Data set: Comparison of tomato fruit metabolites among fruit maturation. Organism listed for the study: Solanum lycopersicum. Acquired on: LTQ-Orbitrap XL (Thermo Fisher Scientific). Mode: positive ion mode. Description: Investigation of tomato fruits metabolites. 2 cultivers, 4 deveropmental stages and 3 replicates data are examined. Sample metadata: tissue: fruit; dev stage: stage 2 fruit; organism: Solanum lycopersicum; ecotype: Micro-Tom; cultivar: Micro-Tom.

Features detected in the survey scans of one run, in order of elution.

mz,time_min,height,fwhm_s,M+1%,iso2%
1033.040,24.83,1.2e5,9,33,-
579.399,24.83,1.1e5,8,-,-
114.950,24.83,1.1e5,9,-,-
558.749,24.83,9.4e4,10,52,-
708.432,24.83,7.9e4,12,56,-
357.500,24.83,6.2e4,14,-,-
258.135,24.83,4.6e4,12,-,-
144.098,24.83,4.6e4,10,-,-
543.731,24.85,1.1e5,9,53,-
535.750,24.85,1.1e5,16,58,-
543.228,24.85,8.7e4,13,-,-
288.698,24.85,6.8e4,10,-,-
295.108,24.85,5.7e4,9,-,-
488.169,24.85,4.7e4,10,-,-
362.824,24.85,3.8e4,9,-,-
525.256,24.87,3.8e4,8,-,-
576.417,24.89,5.7e4,13,-,-
1094.110,24.91,6.8e4,4,-,-
1177.039,24.91,4.5e4,18,-,-
1020.166,24.91,4.3e4,16,-,-
1018.031,24.94,1.6e5,14,81,30
1091.748,24.94,9.9e4,14,-,-
1175.574,24.94,9.5e4,11,-,-
1274.873,24.94,8.9e4,7,-,-
1271.867,24.94,8.7e4,5,122,-
1175.805,24.94,8.6e4,13,77,-
1387.494,24.94,7.2e4,11,-,-
1273.205,24.94,5.5e4,10,188,-
1393.777,24.94,4.8e4,11,-,-
1091.961,24.94,4.1e4,13,-,-
1017.763,24.96,3.5e5,11,19,-
1017.696,24.96,3.4e5,7,15,-
954.153,24.96,3.1e5,7,-,-
1090.532,24.96,3.1e5,7,26,-
1090.604,24.96,2.7e5,6,-,-
954.279,24.96,2.6e5,13,-,-
1090.246,24.96,2.3e5,10,69,-
1090.317,24.96,2.2e5,15,83,-
898.086,24.96,2.2e5,6,-,-
588.265,24.96,2.2e5,10,-,-
1174.188,24.96,2.0e5,9,28,-
1174.419,24.96,1.9e5,7,81,-
1174.496,24.96,1.8e5,6,-,-
1017.964,24.96,1.8e5,10,78,-
1173.958,24.96,1.7e5,6,-,-
954.404,24.96,1.7e5,11,-,-
1017.562,24.96,1.6e5,7,186,-
1174.110,24.96,1.5e5,11,-,-
1090.174,24.96,1.3e5,13,169,-
954.028,24.96,1.3e5,9,91,-
898.145,24.96,1.3e5,9,-,-
1091.677,24.96,1.3e5,10,67,-
1092.821,24.96,1.2e5,6,-,-
1018.098,24.96,1.1e5,7,-,-
1090.102,24.96,1.0e5,6,-,-
1091.892,24.96,9.8e4,7,93,60
898.263,24.96,9.5e4,13,-,-
1272.036,24.96,9.4e4,10,-,-
953.966,24.96,9.2e4,10,151,-
1093.036,24.96,8.8e4,7,-,-
1178.040,24.96,7.8e4,7,-,-
1389.311,24.96,7.7e4,10,-,-
1091.819,24.96,7.5e4,9,-,-
1176.885,24.96,7.3e4,12,75,-
1177.116,24.96,7.2e4,7,100,-
1274.791,24.96,7.1e4,10,53,-
1092.605,24.96,7.0e4,10,-,-
1273.622,24.96,6.8e4,9,-,-
1389.041,24.96,6.8e4,9,-,-
303.050,24.96,6.2e4,8,-,-
1178.501,24.96,5.7e4,7,69,-
1177.190,24.96,5.7e4,11,-,-
954.655,24.96,5.6e4,6,-,-
1392.142,24.96,5.6e4,7,-,-
1090.890,24.96,5.3e4,10,-,-
897.968,24.96,5.1e4,14,-,-
1181.040,24.96,5.1e4,15,59,-
199.190,24.96,5.0e4,16,-,-
1277.626,24.96,4.9e4,11,-,-
327.486,24.96,4.8e4,10,-,-
442.280,24.96,4.8e4,19,-,-
1279.461,24.96,4.5e4,7,-,-
1276.378,24.96,4.4e4,14,-,-
1176.962,24.96,4.2e4,12,-,-
403.132,24.96,4.0e4,9,-,-
533.195,24.96,4.0e4,11,-,-
1277.966,24.96,3.8e4,14,-,-
1090.461,24.98,2.8e5,10,32,-
954.216,24.98,2.7e5,10,-,-
607.320,24.98,2.4e5,23,68,-
954.341,24.98,2.3e5,10,-,-
1174.342,24.98,1.8e5,9,51,-
1017.496,24.98,1.6e5,9,189,-
1271.953,24.98,1.1e5,9,-,-
898.204,24.98,9.9e4,10,-,-
898.381,24.98,8.4e4,10,-,-
1271.702,24.98,8.4e4,7,126,-
1273.456,24.98,7.8e4,14,-,-
898.439,24.98,7.5e4,11,-,-
1277.713,24.98,7.4e4,10,-,-
